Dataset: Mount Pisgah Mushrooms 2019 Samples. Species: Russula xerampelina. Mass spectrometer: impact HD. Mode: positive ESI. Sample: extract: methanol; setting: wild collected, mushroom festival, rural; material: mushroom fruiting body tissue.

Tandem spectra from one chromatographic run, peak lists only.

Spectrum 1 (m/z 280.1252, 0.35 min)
72.048 <92>; 84.050 <124>; 87.001 <67>; 96.999 <85>; 112.012 <86>; 114.064 <79>; 130.025 <83>; 130.061 <98>; 133.006 <71>; 143.033 <101>; 150.034 <73>; 150.067 <77>; 153.017 <90>; 154.063 <90>; 161.045 <184>; 180.080 <67>; 196.077 <63>; 198.093 <371>; 216.104 <999>; 217.107 <82>; 244.101 <345>; 262.114 <230>

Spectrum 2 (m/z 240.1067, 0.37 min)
65.006 <24>; 84.050 <40>; 91.024 <37>; 93.005 <165>; 107.021 <96>; 111.017 <298>; 119.023 <42>; 128.082 <33>; 135.019 <415>; 136.022 <31>; 137.036 <20>; 139.014 <999>; 140.018 <69>; 163.017 <152>; 181.028 <111>; 196.077 <69>; 240.107 <27>

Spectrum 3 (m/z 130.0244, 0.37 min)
69.037 <290>; 70.032 <83>; 84.014 <977>; 84.050 <48>; 85.016 <87>; 86.066 <999>; 87.069 <61>

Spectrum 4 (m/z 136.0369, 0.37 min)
64.979 <31>; 91.995 <217>; 94.011 <74>; 109.023 <53>; 110.007 <89>; 119.009 <999>; 120.011 <89>; 136.037 <466>

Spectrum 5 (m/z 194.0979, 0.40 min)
123.018 <499>; 124.021 <24>; 136.027 <84>; 138.042 <23>; 146.036 <46>; 160.053 <21>; 164.048 <46>; 178.065 <129>; 179.073 <999>; 180.076 <81>; 194.097 <35>

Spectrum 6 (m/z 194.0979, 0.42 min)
123.018 <549>; 124.022 <36>; 136.027 <77>; 138.042 <21>; 146.036 <49>; 160.053 <21>; 164.049 <47>; 178.065 <133>; 179.073 <999>; 180.076 <88>; 194.098 <32>

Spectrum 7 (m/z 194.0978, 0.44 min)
123.018 <525>; 124.022 <26>; 136.027 <84>; 138.042 <24>; 146.036 <38>; 160.053 <21>; 164.048 <49>; 178.065 <125>; 179.073 <999>; 180.077 <77>; 194.098 <34>

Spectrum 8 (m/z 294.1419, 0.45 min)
86.066 <118>; 87.002 <102>; 88.010 <51>; 98.067 <52>; 112.011 <79>; 127.013 <55>; 128.081 <93>; 132.077 <60>; 143.033 <108>; 144.078 <61>; 156.041 <60>; 161.046 <212>; 178.066 <203>; 179.072 <257>; 210.094 <67>; 212.110 <348>; 230.121 <999>; 231.125 <94>; 248.133 <60>; 258.118 <453>; 276.129 <236>; 278.113 <81>

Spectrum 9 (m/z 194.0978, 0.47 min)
123.018 <568>; 124.022 <43>; 132.055 <23>; 136.027 <88>; 137.033 <25>; 138.042 <23>; 146.036 <55>; 160.054 <24>; 164.047 <49>; 178.065 <123>; 179.073 <999>; 180.076 <82>; 194.097 <34>

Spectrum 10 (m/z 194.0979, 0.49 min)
123.018 <734>; 124.021 <51>; 132.055 <26>; 136.027 <115>; 137.034 <21>; 146.036 <60>; 160.054 <31>; 160.088 <21>; 164.048 <57>; 178.065 <146>; 179.073 <999>; 180.077 <93>; 194.097 <42>

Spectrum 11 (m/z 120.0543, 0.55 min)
65.006 <45>; 77.007 <549>; 78.011 <48>; 91.024 <460>; 92.028 <67>; 93.028 <31>; 93.040 <32>; 95.020 <258>; 96.023 <33>; 102.018 <106>; 103.026 <999>; 104.029 <183>; 105.017 <393>; 106.020 <46>; 118.038 <108>; 120.054 <143>

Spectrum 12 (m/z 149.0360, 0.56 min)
77.007 <251>; 79.022 <223>; 84.014 <47>; 91.025 <83>; 95.020 <126>; 96.025 <27>; 98.972 <29>; 102.017 <46>; 103.026 <999>; 104.029 <42>; 105.017 <191>; 121.039 <39>; 130.040 <30>; 131.025 <43>

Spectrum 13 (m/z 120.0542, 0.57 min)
65.008 <25>; 77.007 <441>; 78.012 <61>; 80.020 <31>; 91.024 <387>; 92.029 <43>; 93.040 <37>; 95.019 <257>; 96.023 <23>; 102.017 <69>; 103.026 <999>; 104.028 <106>; 105.016 <332>; 106.020 <31>; 118.039 <126>; 120.054 <216>

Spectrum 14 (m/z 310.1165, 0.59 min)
87.002 <213>; 96.998 <211>; 103.025 <176>; 105.042 <190>; 112.012 <232>; 120.054 <999>; 121.058 <162>; 130.040 <186>; 132.055 <718>; 133.058 <138>; 143.033 <178>; 144.056 <209>; 156.058 <121>; 161.044 <236>; 162.067 <133>; 166.063 <271>; 198.073 <117>; 228.084 <114>; 246.095 <389>; 264.107 <950>; 292.103 <276>; 310.117 <110>

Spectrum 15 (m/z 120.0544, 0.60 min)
65.006 <63>; 77.007 <648>; 78.014 <41>; 91.025 <615>; 92.029 <86>; 95.019 <249>; 96.022 <58>; 102.018 <39>; 103.026 <999>; 104.028 <229>; 105.017 <247>; 106.020 <90>; 118.039 <164>; 120.055 <211>

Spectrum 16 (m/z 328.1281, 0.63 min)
91.024 <105>; 105.041 <110>; 112.013 <114>; 120.054 <693>; 130.039 <171>; 131.023 <99>; 132.055 <580>; 133.059 <116>; 134.072 <101>; 143.033 <168>; 144.056 <167>; 161.047 <275>; 162.069 <114>; 166.065 <309>; 178.064 <153>; 198.072 <118>; 244.082 <198>; 246.096 <342>; 264.107 <999>; 265.110 <143>; 292.104 <706>; 310.115 <371>

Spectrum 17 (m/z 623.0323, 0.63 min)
289.930 <42>; 331.944 <74>; 351.950 <68>; 393.963 <160>; 413.970 <95>; 415.964 <112>; 455.982 <115>; 457.978 <44>; 475.989 <170>; 477.985 <286>; 540.004 <752>; 541.006 <80>; 558.016 <241>; 623.031 <999>

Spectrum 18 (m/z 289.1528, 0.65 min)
104.020 <24>; 132.019 <256>; 171.034 <482>; 172.037 <50>; 185.050 <398>; 186.055 <55>; 213.048 <999>; 214.051 <82>; 229.068 <70>; 230.075 <482>; 231.079 <60>; 274.128 <89>; 289.151 <94>

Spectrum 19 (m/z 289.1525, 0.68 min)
104.021 <39>; 132.019 <229>; 171.034 <532>; 172.038 <60>; 185.050 <507>; 186.054 <54>; 213.047 <999>; 214.051 <134>; 229.068 <45>; 230.075 <528>; 231.077 <60>; 274.129 <94>; 289.154 <98>

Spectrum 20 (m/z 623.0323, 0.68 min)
289.929 <57>; 290.915 <38>; 331.941 <77>; 351.951 <75>; 393.962 <143>; 395.960 <43>; 413.971 <110>; 415.964 <107>; 455.982 <128>; 457.975 <41>; 475.990 <175>; 477.985 <300>; 540.004 <825>; 541.003 <87>; 558.016 <255>; 623.031 <999>

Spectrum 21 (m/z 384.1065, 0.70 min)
136.037 <172>; 148.038 <27>; 162.055 <253>; 188.036 <147>; 189.038 <25>; 192.032 <173>; 206.048 <118>; 234.045 <186>; 235.051 <22>; 252.057 <999>; 253.059 <106>; 384.109 <22>

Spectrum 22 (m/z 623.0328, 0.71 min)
289.929 <58>; 331.943 <80>; 351.949 <66>; 393.963 <169>; 413.970 <115>; 415.965 <114>; 455.981 <155>; 457.978 <38>; 475.991 <149>; 477.984 <283>; 540.004 <764>; 541.005 <76>; 558.016 <247>; 623.031 <999>

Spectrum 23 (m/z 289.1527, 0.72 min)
130.978 <20>; 132.019 <268>; 132.054 <21>; 133.023 <23>; 171.033 <492>; 172.039 <66>; 185.051 <437>; 186.051 <28>; 213.047 <999>; 214.051 <152>; 229.067 <82>; 230.075 <574>; 231.076 <52>; 274.127 <130>; 289.151 <115>

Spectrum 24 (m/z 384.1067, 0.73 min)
136.037 <168>; 148.039 <23>; 162.055 <296>; 188.037 <184>; 192.032 <155>; 206.048 <118>; 234.046 <157>; 252.057 <999>; 253.060 <99>; 384.106 <21>

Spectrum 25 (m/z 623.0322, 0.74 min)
289.928 <39>; 331.943 <72>; 351.949 <73>; 393.963 <146>; 413.969 <101>; 415.966 <106>; 455.981 <148>; 457.980 <55>; 475.990 <149>; 477.985 <312>; 540.003 <896>; 541.005 <87>; 558.016 <309>; 623.032 <999>

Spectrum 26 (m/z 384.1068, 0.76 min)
136.037 <178>; 148.039 <23>; 162.055 <311>; 163.057 <23>; 188.036 <177>; 192.032 <170>; 193.033 <22>; 206.048 <120>; 234.046 <184>; 252.057 <999>; 253.059 <109>; 311.103 <26>; 384.107 <21>

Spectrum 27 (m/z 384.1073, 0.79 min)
136.037 <151>; 148.038 <39>; 162.054 <266>; 163.057 <34>; 188.037 <164>; 192.032 <150>; 198.070 <21>; 206.048 <96>; 216.035 <20>; 234.046 <178>; 252.057 <999>; 253.060 <100>; 301.106 <31>; 384.105 <28>

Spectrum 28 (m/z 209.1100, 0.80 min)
146.038 <21>; 149.084 <999>; 150.088 <103>; 163.100 <52>; 191.097 <166>; 209.109 <90>

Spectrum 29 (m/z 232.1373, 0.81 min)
71.020 <23>; 84.050 <31>; 84.998 <999>; 86.001 <36>; 86.066 <100>; 120.055 <22>; 129.053 <36>; 130.049 <33>; 131.026 <22>; 144.078 <110>; 148.051 <31>; 157.079 <45>; 173.060 <88>; 178.059 <22>; 221.090 <34>; 221.148 <21>; 232.137 <42>

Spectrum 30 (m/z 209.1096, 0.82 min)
109.049 <21>; 134.057 <25>; 149.084 <999>; 150.089 <66>; 163.100 <53>; 191.098 <185>; 209.112 <100>

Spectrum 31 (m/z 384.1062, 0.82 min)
96.998 <59>; 120.054 <147>; 136.037 <93>; 156.054 <51>; 162.055 <351>; 171.057 <102>; 188.038 <226>; 192.031 <145>; 193.037 <50>; 198.072 <206>; 204.083 <49>; 206.048 <109>; 210.073 <58>; 230.099 <51>; 233.077 <52>; 234.046 <168>; 252.057 <999>; 253.058 <91>; 301.102 <163>; 302.112 <91>; 311.102 <74>; 331.200 <54>

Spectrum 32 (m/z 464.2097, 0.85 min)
130.025 <311>; 217.044 <183>; 230.076 <208>; 231.060 <189>; 259.055 <205>; 275.077 <566>; 276.083 <366>; 315.075 <179>; 329.065 <190>; 330.161 <200>; 342.096 <433>; 346.094 <463>; 347.100 <150>; 359.126 <478>; 360.110 <246>; 371.079 <272>; 374.147 <268>; 375.155 <160>; 388.105 <999>; 389.110 <213>; 405.134 <610>; 406.135 <155>

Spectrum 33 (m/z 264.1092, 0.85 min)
132.022 <21>; 146.012 <49>; 150.069 <46>; 158.024 <27>; 163.016 <178>; 164.025 <262>; 165.030 <99>; 177.035 <38>; 178.066 <105>; 179.074 <85>; 191.038 <999>; 192.040 <120>; 202.063 <24>; 203.062 <27>; 204.021 <23>; 204.075 <33>; 205.030 <249>; 206.061 <652>; 207.067 <52>; 249.084 <413>; 250.062 <81>; 264.108 <240>

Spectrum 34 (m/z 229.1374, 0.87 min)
70.033 <999>; 84.997 <32>; 86.066 <145>; 102.026 <40>; 116.043 <181>; 117.045 <39>; 123.017 <40>; 134.012 <27>; 139.012 <30>; 144.053 <26>; 151.989 <66>; 154.979 <25>; 165.049 <45>; 167.062 <33>; 178.067 <27>; 181.042 <44>; 199.055 <29>; 200.987 <28>; 213.040 <36>; 226.045 <71>; 227.053 <78>; 229.136 <100>

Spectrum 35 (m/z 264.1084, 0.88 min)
98.947 <39>; 136.904 <47>; 150.068 <362>; 159.037 <54>; 163.018 <181>; 164.026 <110>; 178.065 <518>; 178.090 <150>; 179.071 <67>; 191.037 <686>; 193.081 <41>; 204.105 <62>; 205.029 <141>; 205.077 <58>; 206.061 <999>; 206.097 <37>; 207.067 <153>; 249.084 <689>; 250.085 <88>; 250.116 <94>; 251.093 <58>; 264.108 <240>

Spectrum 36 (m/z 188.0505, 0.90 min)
91.024 <209>; 115.027 <351>; 116.033 <89>; 117.031 <146>; 118.038 <999>; 119.041 <82>; 127.028 <24>; 130.039 <29>; 132.053 <26>; 142.041 <291>; 143.049 <747>; 144.056 <303>; 145.058 <26>; 146.036 <434>; 147.040 <42>; 155.037 <55>; 170.038 <113>; 188.050 <22>

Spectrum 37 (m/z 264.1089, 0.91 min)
117.043 <60>; 132.055 <71>; 144.056 <95>; 146.035 <320>; 147.038 <76>; 150.068 <82>; 163.017 <805>; 164.018 <105>; 165.030 <92>; 177.031 <70>; 178.064 <218>; 179.070 <65>; 188.050 <431>; 189.051 <81>; 191.038 <752>; 205.030 <999>; 206.034 <90>; 206.062 <570>; 207.070 <87>; 249.081 <115>; 250.116 <63>; 264.109 <124>

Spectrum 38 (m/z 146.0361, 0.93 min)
84.015 <25>; 86.069 <24>; 89.008 <23>; 90.016 <112>; 91.024 <999>; 92.025 <32>; 115.027 <263>; 116.032 <77>; 117.031 <988>; 118.038 <727>; 119.043 <49>; 121.994 <39>; 126.015 <25>; 127.029 <80>; 128.034 <44>; 129.031 <22>; 130.035 <24>; 142.042 <64>; 143.049 <338>; 144.056 <456>

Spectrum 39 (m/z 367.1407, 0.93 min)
118.039 <109>; 130.040 <221>; 132.057 <135>; 144.057 <210>; 146.036 <595>; 147.042 <75>; 156.058 <308>; 168.058 <123>; 170.037 <129>; 172.040 <57>; 178.057 <57>; 183.071 <61>; 188.050 <999>; 189.055 <142>; 202.067 <59>; 218.049 <109>; 229.081 <293>; 230.068 <65>; 258.096 <109>; 276.111 <68>; 303.121 <80>; 332.102 <203>

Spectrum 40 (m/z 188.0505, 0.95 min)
91.024 <271>; 115.027 <377>; 116.033 <86>; 117.032 <173>; 118.038 <999>; 119.042 <82>; 127.028 <26>; 142.041 <250>; 143.049 <713>; 144.056 <256>; 146.036 <307>; 147.039 <33>; 155.038 <49>; 170.038 <95>

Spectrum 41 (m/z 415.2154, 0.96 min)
176.050 <330>; 177.056 <157>; 178.063 <49>; 194.061 <67>; 227.059 <42>; 239.051 <48>; 297.125 <90>; 298.128 <68>; 312.149 <74>; 313.117 <401>; 314.123 <111>; 326.154 <126>; 327.156 <35>; 328.143 <999>; 329.146 <242>; 338.133 <43>; 341.111 <51>; 341.174 <601>; 342.179 <131>; 356.139 <373>; 357.142 <88>; 415.213 <41>

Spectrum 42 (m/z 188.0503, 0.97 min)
91.024 <193>; 115.027 <357>; 116.032 <73>; 117.032 <186>; 118.039 <999>; 119.040 <48>; 142.041 <292>; 143.049 <707>; 144.056 <312>; 145.040 <20>; 146.036 <281>; 147.040 <68>; 155.037 <61>; 170.040 <47>

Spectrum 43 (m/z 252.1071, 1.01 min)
150.006 <105>; 151.016 <50>; 164.025 <52>; 164.997 <39>; 176.050 <49>; 177.054 <30>; 178.006 <55>; 178.065 <489>; 179.069 <41>; 181.029 <165>; 190.029 <66>; 190.064 <31>; 193.030 <186>; 194.038 <46>; 194.060 <40>; 206.064 <21>; 222.058 <29>; 236.074 <55>; 237.082 <999>; 238.087 <69>; 252.107 <161>

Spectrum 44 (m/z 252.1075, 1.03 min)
105.043 <52>; 123.015 <51>; 150.007 <127>; 151.014 <95>; 164.025 <102>; 164.997 <50>; 176.050 <69>; 178.006 <60>; 178.065 <526>; 180.020 <60>; 181.029 <240>; 190.029 <80>; 190.070 <49>; 193.030 <299>; 194.034 <78>; 194.064 <51>; 219.072 <37>; 222.058 <73>; 236.075 <97>; 237.082 <999>; 238.086 <87>; 252.107 <227>

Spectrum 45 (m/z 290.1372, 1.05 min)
104.023 <37>; 132.019 <627>; 133.023 <53>; 171.034 <155>; 172.037 <24>; 184.042 <81>; 185.051 <246>; 186.053 <27>; 213.048 <351>; 214.050 <55>; 230.051 <134>; 231.060 <999>; 231.104 <24>; 232.061 <149>; 233.068 <25>; 260.089 <22>; 275.113 <55>; 290.139 <100>

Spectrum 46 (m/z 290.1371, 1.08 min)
104.021 <55>; 132.019 <544>; 133.024 <46>; 171.033 <190>; 172.036 <23>; 185.050 <232>; 186.059 <23>; 203.062 <21>; 213.048 <292>; 214.052 <56>; 230.051 <143>; 231.059 <999>; 232.061 <113>; 275.112 <114>; 290.137 <110>

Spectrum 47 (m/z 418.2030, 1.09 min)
171.030 <86>; 185.052 <80>; 213.050 <87>; 230.078 <92>; 242.078 <129>; 254.081 <101>; 256.095 <118>; 270.113 <332>; 283.057 <184>; 289.153 <281>; 296.089 <261>; 297.096 <107>; 300.086 <360>; 313.117 <368>; 314.120 <233>; 315.133 <89>; 325.070 <404>; 342.097 <999>; 343.097 <194>; 359.126 <381>; 401.182 <79>; 418.201 <721>

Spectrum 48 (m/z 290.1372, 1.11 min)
84.930 <23>; 104.022 <80>; 132.019 <693>; 133.021 <32>; 171.034 <215>; 172.035 <25>; 175.131 <24>; 184.047 <45>; 185.050 <238>; 186.053 <62>; 199.064 <22>; 203.063 <29>; 213.047 <480>; 214.049 <39>; 230.052 <137>; 231.059 <999>; 232.064 <84>; 275.112 <92>; 290.139 <76>

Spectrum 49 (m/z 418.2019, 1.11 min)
171.033 <193>; 213.042 <115>; 242.074 <126>; 255.086 <109>; 256.089 <163>; 270.109 <524>; 271.114 <137>; 283.052 <105>; 296.091 <145>; 297.088 <172>; 298.108 <162>; 300.084 <517>; 301.089 <126>; 313.118 <401>; 314.124 <296>; 315.130 <153>; 325.071 <358>; 342.098 <999>; 343.102 <165>; 359.125 <394>; 360.129 <136>; 418.200 <806>

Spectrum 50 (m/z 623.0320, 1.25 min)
289.929 <60>; 331.943 <76>; 351.950 <86>; 393.962 <162>; 413.969 <100>; 415.967 <92>; 455.982 <159>; 457.982 <40>; 475.989 <190>; 477.985 <292>; 540.003 <826>; 541.007 <95>; 558.015 <272>; 623.032 <999>

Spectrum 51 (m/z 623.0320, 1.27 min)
269.921 <51>; 289.930 <70>; 291.928 <45>; 311.936 <39>; 331.943 <114>; 351.950 <68>; 353.946 <43>; 393.963 <209>; 413.971 <140>; 415.965 <151>; 455.981 <178>; 457.980 <56>; 475.989 <195>; 477.984 <369>; 478.982 <45>; 540.003 <999>; 541.008 <106>; 558.015 <333>; 623.032 <979>

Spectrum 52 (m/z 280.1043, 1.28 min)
81.038 <50>; 83.056 <42>; 109.073 <46>; 121.079 <33>; 150.007 <127>; 162.008 <189>; 163.014 <51>; 163.126 <33>; 178.004 <86>; 188.050 <36>; 190.006 <44>; 190.948 <34>; 191.038 <289>; 192.041 <39>; 193.029 <150>; 206.062 <114>; 221.027 <999>; 222.031 <75>; 233.115 <32>; 265.087 <98>

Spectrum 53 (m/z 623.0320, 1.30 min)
287.937 <42>; 289.929 <75>; 331.942 <114>; 351.952 <93>; 393.962 <200>; 413.969 <131>; 415.965 <117>; 455.983 <187>; 475.990 <179>; 477.985 <342>; 540.004 <879>; 541.006 <91>; 558.015 <317>; 623.031 <999>

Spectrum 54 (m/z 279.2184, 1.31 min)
84.929 <80>; 98.947 <62>; 119.059 <61>; 150.008 <159>; 152.929 <57>; 161.001 <146>; 162.009 <219>; 188.050 <95>; 190.006 <46>; 191.037 <268>; 191.063 <65>; 193.030 <130>; 199.093 <46>; 206.063 <205>; 207.007 <49>; 207.066 <50>; 221.026 <999>; 222.030 <135>; 265.083 <78>

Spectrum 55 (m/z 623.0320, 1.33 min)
289.929 <49>; 311.934 <40>; 329.948 <45>; 331.941 <123>; 351.949 <77>; 393.962 <172>; 413.971 <120>; 415.964 <103>; 455.983 <156>; 457.977 <44>; 475.989 <159>; 477.984 <332>; 540.003 <795>; 541.007 <88>; 558.015 <292>; 623.031 <999>

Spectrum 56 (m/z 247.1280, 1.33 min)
115.026 <28>; 117.044 <29>; 118.038 <374>; 119.043 <35>; 142.040 <68>; 143.048 <112>; 144.056 <315>; 146.036 <999>; 147.041 <78>; 161.108 <23>; 170.037 <118>; 188.050 <331>; 189.054 <29>

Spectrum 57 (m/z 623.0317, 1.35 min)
289.933 <45>; 331.943 <117>; 333.941 <42>; 351.949 <58>; 353.946 <47>; 393.961 <202>; 395.957 <45>; 413.970 <117>; 415.965 <134>; 455.983 <182>; 457.977 <66>; 475.992 <183>; 477.985 <351>; 540.004 <888>; 541.005 <115>; 558.014 <317>; 623.032 <999>

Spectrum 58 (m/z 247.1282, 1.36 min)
115.027 <37>; 117.041 <31>; 118.039 <429>; 119.042 <46>; 142.040 <41>; 143.049 <80>; 144.057 <324>; 145.060 <23>; 146.036 <999>; 147.039 <39>; 160.053 <22>; 170.038 <135>; 188.050 <423>; 189.053 <60>

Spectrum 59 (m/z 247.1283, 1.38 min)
115.028 <29>; 118.039 <442>; 119.042 <33>; 142.040 <56>; 143.049 <125>; 144.057 <288>; 145.042 <27>; 145.060 <22>; 146.036 <999>; 147.038 <47>; 155.036 <23>; 170.038 <133>; 188.050 <296>; 189.053 <22>

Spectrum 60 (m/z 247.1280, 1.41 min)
115.027 <45>; 117.041 <46>; 118.038 <479>; 119.041 <41>; 142.042 <55>; 143.049 <147>; 144.056 <308>; 145.060 <34>; 146.036 <999>; 147.038 <63>; 170.039 <139>; 188.050 <357>; 189.053 <37>

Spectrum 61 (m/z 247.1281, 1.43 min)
117.042 <40>; 118.039 <456>; 119.042 <30>; 142.040 <66>; 143.049 <94>; 144.057 <249>; 145.059 <35>; 146.036 <999>; 147.038 <54>; 155.040 <28>; 160.051 <29>; 170.039 <111>; 188.051 <255>; 189.053 <37>

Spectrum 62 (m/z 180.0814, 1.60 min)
68.999 <42>; 77.007 <47>; 80.020 <49>; 91.024 <110>; 93.040 <93>; 97.939 <88>; 103.027 <541>; 105.031 <39>; 120.054 <999>; 121.039 <93>; 121.058 <73>

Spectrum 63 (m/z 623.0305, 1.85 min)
289.931 <40>; 331.944 <88>; 351.950 <61>; 393.961 <166>; 413.968 <98>; 415.967 <95>; 455.980 <134>; 475.987 <139>; 477.985 <290>; 540.004 <850>; 541.008 <88>; 558.015 <268>; 623.031 <999>
